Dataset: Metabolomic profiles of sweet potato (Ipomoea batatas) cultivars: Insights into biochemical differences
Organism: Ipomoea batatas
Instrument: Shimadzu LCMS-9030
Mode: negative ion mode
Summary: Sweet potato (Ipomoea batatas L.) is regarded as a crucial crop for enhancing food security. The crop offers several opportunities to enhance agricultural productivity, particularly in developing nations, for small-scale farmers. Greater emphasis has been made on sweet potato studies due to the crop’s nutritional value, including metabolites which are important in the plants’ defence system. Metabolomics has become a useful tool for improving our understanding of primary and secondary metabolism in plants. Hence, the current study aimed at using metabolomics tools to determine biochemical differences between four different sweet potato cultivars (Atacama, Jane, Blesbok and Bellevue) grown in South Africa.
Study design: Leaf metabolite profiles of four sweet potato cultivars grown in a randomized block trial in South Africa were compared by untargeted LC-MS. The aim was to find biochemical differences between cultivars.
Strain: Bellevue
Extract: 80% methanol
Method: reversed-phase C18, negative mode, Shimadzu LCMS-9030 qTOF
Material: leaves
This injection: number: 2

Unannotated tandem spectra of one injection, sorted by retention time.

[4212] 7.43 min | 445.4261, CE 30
|| m/z || norm. int. ||
|| 185.0222 || 3 ||
|| 277.2176 || 100 ||

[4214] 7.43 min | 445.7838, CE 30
|| m/z || norm. int. ||
|| 185.0218 || 3 ||
|| 277.2178 || 25 ||
|| 278.2211 || 100 ||
|| 278.3161 || 3 ||

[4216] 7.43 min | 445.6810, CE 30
|| m/z || norm. int. ||
|| 110.9853 || 4 ||
|| 185.0222 || 5 ||
|| 277.2173 || 98 ||
|| 278.2209 || 100 ||

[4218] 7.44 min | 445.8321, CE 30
|| m/z || norm. int. ||
|| 277.2174 || 24 ||
|| 278.2207 || 100 ||

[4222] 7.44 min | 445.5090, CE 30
|| m/z || norm. int. ||
|| 185.0219 || 3 ||
|| 277.2177 || 100 ||

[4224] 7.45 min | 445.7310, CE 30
|| m/z || norm. int. ||
|| 185.0224 || 4 ||
|| 277.2169 || 47 ||
|| 278.2210 || 100 ||

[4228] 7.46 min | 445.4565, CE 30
|| m/z || norm. int. ||
|| 185.0219 || 3 ||
|| 277.2177 || 100 ||

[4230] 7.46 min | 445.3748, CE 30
|| m/z || norm. int. ||
|| 185.0222 || 3 ||
|| 277.2177 || 100 ||

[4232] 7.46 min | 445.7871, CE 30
|| m/z || norm. int. ||
|| 185.0225 || 4 ||
|| 277.2178 || 25 ||
|| 278.2210 || 100 ||

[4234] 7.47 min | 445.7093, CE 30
|| m/z || norm. int. ||
|| 110.9849 || 3 ||
|| 185.0221 || 5 ||
|| 277.2175 || 100 ||
|| 278.2207 || 98 ||
|| 278.3259 || 4 ||

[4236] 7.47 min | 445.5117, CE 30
|| m/z || norm. int. ||
|| 185.0222 || 4 ||
|| 277.2175 || 100 ||

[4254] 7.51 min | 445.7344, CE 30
|| m/z || norm. int. ||
|| 277.2178 || 47 ||
|| 278.2209 || 100 ||
|| 278.3271 || 4 ||
